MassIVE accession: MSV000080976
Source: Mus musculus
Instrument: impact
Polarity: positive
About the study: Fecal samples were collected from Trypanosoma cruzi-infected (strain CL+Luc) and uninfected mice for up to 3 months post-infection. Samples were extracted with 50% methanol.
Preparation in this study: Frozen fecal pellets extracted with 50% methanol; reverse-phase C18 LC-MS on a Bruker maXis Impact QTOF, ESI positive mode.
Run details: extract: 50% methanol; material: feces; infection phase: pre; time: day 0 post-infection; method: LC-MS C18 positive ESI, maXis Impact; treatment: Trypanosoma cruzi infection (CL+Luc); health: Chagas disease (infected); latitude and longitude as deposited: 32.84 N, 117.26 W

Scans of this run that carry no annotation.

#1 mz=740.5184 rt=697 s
tall | 740.510
short | 721.168,720.831,721.498,736.994,736.741,175.137,737.251,438.288,467.307,496.339,737.491,518.344,117.096,700.234,389.260,722.228,563.388,706.486,738.488,721.826,724.488

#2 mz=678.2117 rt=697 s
tall | 678.204
short | 674.705,674.947,497.330,676.128,641.445,439.778,511.330,634.430,675.429,518.342,410.274,584.366,675.209,563.381,628.612,519.338,218.925

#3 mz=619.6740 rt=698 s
tall | 619.667
short | 216.923,617.421,540.011,158.967

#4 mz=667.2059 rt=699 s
tall | 667.198
medium | 663.698
short | 663.936,664.448,664.196,226.956,90.983,665.417,606.391,534.351,562.366,417.271,424.269,663.358,380.244,554.376,461.298,467.306,403.253

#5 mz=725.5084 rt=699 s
tall | 725.498,706.151,706.487
medium | 706.822,707.157
short | 722.484,721.826,722.168,722.229,722.978,707.485,721.493,467.312,721.977,226.953,447.292,438.294,722.742,689.458,525.355,711.221,706.066

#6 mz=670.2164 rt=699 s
tall | 667.202,667.449,666.950
medium | 667.700,667.948
short | 666.710,668.197,668.448,226.955

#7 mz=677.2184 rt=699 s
tall | 677.212
medium | 674.698,674.459,674.195,675.201,674.958,504.329,526.861,525.359,673.940,642.933,439.279,133.087,440.285,641.440,158.969,647.420

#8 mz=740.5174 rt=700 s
tall | 740.510
short | 736.986,460.305,737.246,438.288,467.313,720.828,737.483,738.777,736.736,431.279,518.342,496.837,380.255,722.488,351.222,679.459,518.850,721.159,738.509,525.346,447.296

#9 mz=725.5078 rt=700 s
tall | 725.499
medium | 706.487,706.152,706.820
short | 707.159,721.837,722.232,409.272,722.492,380.250,496.330,707.490,721.975,447.294,467.312,722.158,371.246,711.493,389.255,706.653,563.371,496.840

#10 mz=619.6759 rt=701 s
tall | 619.667
short | 617.428

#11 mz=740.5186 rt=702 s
tall | 740.510
short | 736.995,737.500,737.241,736.748,467.311,438.294,431.276,489.327,460.317,738.500,467.815,447.295,679.461,723.499,621.419,431.783,518.347,725.740,496.333,117.097,373.245

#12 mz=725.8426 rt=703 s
tall | 725.834
short | 706.151,706.484,706.823,409.270,496.330,438.290,467.312,525.356,679.460,447.292,175.136,621.417,117.096,563.374,722.485,554.375,409.773,505.330,467.815,351.228,680.474

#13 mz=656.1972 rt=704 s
tall | 656.191
short | 652.940,652.688,653.447,226.954,654.448,475.318

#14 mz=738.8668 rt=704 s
tall | 736.740,736.991,736.494,737.245
medium | 735.755,735.498,518.338,402.262,496.331,489.324,460.299,431.782,431.280,467.306,505.331,525.349,723.490,380.248,736.171,736.254,447.294,117.096

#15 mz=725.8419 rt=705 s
tall | 725.834
short | 706.489,409.270,467.311,496.330,447.295,389.255,505.340,438.291,679.458,554.373,706.821,621.419,525.359,380.251,467.814,117.094,175.136,706.152,496.833,313.200,554.876

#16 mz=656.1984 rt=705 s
tall | 656.193
short | 652.949,226.954,497.316,158.966,380.255,653.465,569.379

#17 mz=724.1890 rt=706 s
tall | 721.162,438.290,467.318,447.294,721.490,409.270,679.468,621.424,409.771,505.341,117.095,467.816,389.255,525.354,380.253,720.833
medium | 438.796,525.858,186.127,496.332,313.204,175.136

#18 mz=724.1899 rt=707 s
tall | 447.294,467.309,438.290,679.457,525.355,621.421,496.327,380.247,409.270,496.832
medium | 389.249,563.377,117.098,505.340,721.166,721.497,706.154,438.787,467.813,273.188,706.484,409.766

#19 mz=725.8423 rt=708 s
tall | 725.834
short | 438.292,467.311,380.248,447.296,496.331,409.270,438.793,525.349,679.458,409.773,621.420,389.252,496.835,505.337,563.375,467.809,554.376,117.095

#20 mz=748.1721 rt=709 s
tall | 725.832,725.499,726.168
medium | 726.503,726.836
short | 745.507,744.844,727.168,744.509,746.158

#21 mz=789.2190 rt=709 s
tall | 725.500,740.506,725.834,740.846
medium | 726.173,117.095,226.955,740.177,787.035,438.285,505.339,741.174,511.335,99.082

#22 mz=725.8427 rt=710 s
tall | 725.833
short | 467.310,438.290,525.351,496.333,380.248,409.269,389.253,447.296,554.371,679.459,563.373,496.836,409.773,467.813,438.794,505.336,583.396,621.414

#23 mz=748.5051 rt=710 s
tall | 725.834,725.499,726.168
medium | 726.502,726.836
short | 744.845,745.182,727.169,745.509,745.841

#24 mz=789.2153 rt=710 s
tall | 789.208
short | 725.838,726.166,740.507,725.499,740.859,741.179,740.180,226.951,475.312,438.290,496.334,554.376,753.485,737.490,417.266

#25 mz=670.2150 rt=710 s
tall | 667.199,667.447,666.947
medium | 667.698,667.948
short | 656.448,666.708,655.937,668.442,226.955,656.197,667.796,656.695

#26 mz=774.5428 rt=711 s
tall | 725.833,725.501,726.168
medium | 726.501,772.264,772.526,447.295,737.495,771.863,366.231,772.032
short | 453.304,726.833,773.017

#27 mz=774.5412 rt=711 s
tall | 774.531
short | 725.502,725.827,726.172,726.498,773.028,772.037,453.295,226.957,395.247,726.835,754.512,772.518,496.836,771.535,726.447,172.114,482.312,438.294,511.339,727.173,380.242

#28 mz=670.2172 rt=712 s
tall | 667.197,667.447,666.947
medium | 667.699,667.949
short | 668.202,666.706,656.191,226.956,655.943,666.459,668.454,656.689,667.770,656.447

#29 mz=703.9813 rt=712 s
tall | 703.971
medium | 702.475
short | 226.953,701.484,700.463,692.708,700.213,158.969,692.463,664.445,700.977,700.706

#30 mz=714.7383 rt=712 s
tall | 714.728
medium | 467.312,496.329,389.252,438.288,409.266,554.373,505.335,467.812,186.128,447.298,438.784,380.244,313.200,496.838,117.095,351.229,410.267,525.864
short | 157.108,409.772,175.138

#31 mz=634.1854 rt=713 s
tall | 158.968,226.953
medium | 162.999,631.064

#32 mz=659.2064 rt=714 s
tall | 656.189,656.441,655.940
medium | 656.693,656.940,659.199
short | 657.191,645.181,657.438

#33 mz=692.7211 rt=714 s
tall | 692.715
medium | 689.466,689.206,689.718
short | 678.208,519.335,90.978,678.457,656.696,689.536,656.202,226.953,482.308

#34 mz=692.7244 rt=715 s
tall | 689.464,689.707,689.206,678.196,541.346
medium | 158.966,655.941

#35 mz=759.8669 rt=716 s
tall | 740.507,740.175
medium | 740.845,402.259,132.104,226.956,737.497,216.928,158.966,170.031,525.348,725.496,409.272,496.327,720.835,758.188,460.309,725.839,438.793

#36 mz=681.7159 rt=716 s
tall | 681.707
medium | 678.454,678.205,678.704,678.959
short | 679.461,667.198,667.459,677.960,226.956

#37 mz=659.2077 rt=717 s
tall | 656.190,656.440
medium | 655.938,656.691,656.944
short | 645.176,644.936,657.451,657.194,656.626

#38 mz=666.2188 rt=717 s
tall | 226.953,663.429
medium | 158.969,664.433,467.312,663.616,380.257

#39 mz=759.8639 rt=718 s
tall | 759.856
short | 741.179,226.954,740.502,740.161,518.343,132.106,467.313,717.750,409.768,740.834,409.274,351.227,438.282,621.422,86.102,505.332,458.312,743.268

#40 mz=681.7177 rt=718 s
tall | 681.709
short | 678.206,679.451,678.718,678.466,667.202,678.960,677.959,468.301,490.318,504.323

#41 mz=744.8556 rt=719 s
tall | 744.845,725.834,725.496
medium | 726.170,726.501
short | 741.174,726.833,743.251,725.740,741.521,703.707,742.998,313.204,704.218,742.498,447.293,679.452,554.872,409.773,505.330,737.505,726.385

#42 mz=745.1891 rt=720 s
tall | 745.180
medium | 725.832,725.497,726.170
short | 726.505,743.006,409.270,726.835,742.763,438.286,743.512,725.726,525.349,741.867,226.957,703.716,467.309,743.244,583.891,703.983,741.515,725.990

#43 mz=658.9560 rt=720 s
tall | 656.190,655.940,656.440,658.948,656.692
medium | 656.944
short | 644.931,657.441,645.183,226.952,645.431,657.190,158.969,656.816,655.686,645.931,216.926,656.312,447.298,655.544

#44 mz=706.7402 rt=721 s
tall | 703.722,703.972,704.224
medium | 703.470,706.730,704.473,692.720,692.969,703.231,704.718,692.466
short | 693.201,703.877,705.233,702.986,703.609

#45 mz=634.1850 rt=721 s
tall | 634.176
short | 226.954,632.443,90.980,158.968,438.298

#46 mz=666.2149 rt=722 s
tall | 666.206
medium | 663.431,226.954,664.437
short | 158.968,438.283,216.927,647.933,373.237,533.349

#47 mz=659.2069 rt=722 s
tall | 659.199,656.191,656.440,655.939
medium | 656.692,656.946,645.179,226.954
short | 644.932,645.434,657.198,216.929,409.271,656.071,158.963,504.347,645.936,170.029,396.928,657.446,511.333

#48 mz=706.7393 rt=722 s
tall | 703.971,703.722,703.470,704.221,706.730
medium | 704.475,692.710,692.967,704.724,692.462
short | 703.222,702.980,693.220,703.802,703.184,693.469,703.382,704.982,670.704,670.941

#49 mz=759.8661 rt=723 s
tall | 759.855
short | 740.247,226.953,402.263,489.328,518.344,740.995,739.996,740.494,460.304,157.127,375.238,467.314,117.095,525.348,431.283,409.263,621.418,431.784,634.431,505.337,373.739

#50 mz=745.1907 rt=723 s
tall | 725.499,725.831
medium | 726.166,438.288,743.498,743.253,447.290,380.248,726.498,525.353,554.367,467.311,438.794,737.505,409.767,743.008,409.266,555.371,371.241,157.109,389.247,725.733

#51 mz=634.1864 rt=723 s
tall | 158.968,226.954,467.309,163.003,632.025
medium | 631.438,216.924

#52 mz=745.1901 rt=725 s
tall | 745.182
short | 725.498,725.839,438.292,726.171,743.254,409.269,496.835,380.249,737.509,728.990,525.353,743.009,467.314,726.844,505.334,438.791,496.331,743.501,554.387,409.781,729.235

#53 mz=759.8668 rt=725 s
tall | 759.859
short | 740.502,518.343,745.191,438.291,740.252,679.462,467.315,489.329,431.284,409.271,665.451,460.296,216.930,744.845,739.997,373.246,745.511,740.740,389.259,621.415,741.011

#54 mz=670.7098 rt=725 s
tall | 670.702
short | 667.443,667.695,667.196,656.451,666.966,634.185,519.332,656.194,659.445,667.811,504.337

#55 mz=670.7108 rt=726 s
tall | 670.704
short | 667.206,667.460,226.956,667.706,176.066,620.906,656.199,666.945,556.710,584.395

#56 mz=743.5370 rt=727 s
tall | 740.499,740.246,740.749
medium | 739.999,467.310,380.251,729.240,438.294,496.338,737.503,740.993,409.271,740.847,447.297,679.466,175.137,525.354,725.496,740.180,621.415,525.858,729.498

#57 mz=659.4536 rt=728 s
tall | 659.447
medium | 656.196
short | 656.439,655.942,226.954,644.937,158.966,656.682,657.439,175.137,504.325,176.067,352.893,540.355,438.283,583.391,526.338,657.363

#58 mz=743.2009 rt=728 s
tall | 740.498,740.246,739.994,740.747
medium | 496.335,740.997,740.173,737.493,525.350,467.309,505.334,729.234,729.494,554.372,389.250,438.290,467.816,728.988,729.736,496.830,233.182,679.463

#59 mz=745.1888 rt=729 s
tall | 745.179
short | 467.314,438.289,409.269,729.234,679.454,380.251,737.499,743.005,496.333,743.253,743.503,525.354,729.481,583.394,505.332,99.085,725.827,525.855,117.094,554.373,447.294

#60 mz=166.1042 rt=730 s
tall | 124.090
medium | 123.096,148.091,83.065,164.122,109.079
short | 107.064,125.084,106.068,149.108,96.075,108.073,125.114

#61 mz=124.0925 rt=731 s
tall | 124.091
medium | 122.099,83.065,121.092,106.069,107.067
short | 79.058,120.085,105.050,108.073,77.043

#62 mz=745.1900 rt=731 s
tall | 745.181
short | 743.260,729.245,729.487,447.294,467.314,438.288,409.268,496.336,743.000,525.851,743.504,496.836,728.982,438.798,226.955,737.505,621.423,525.357,563.373

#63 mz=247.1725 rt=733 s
tall | 124.091
medium | 148.090,165.117
short | 189.123,107.066
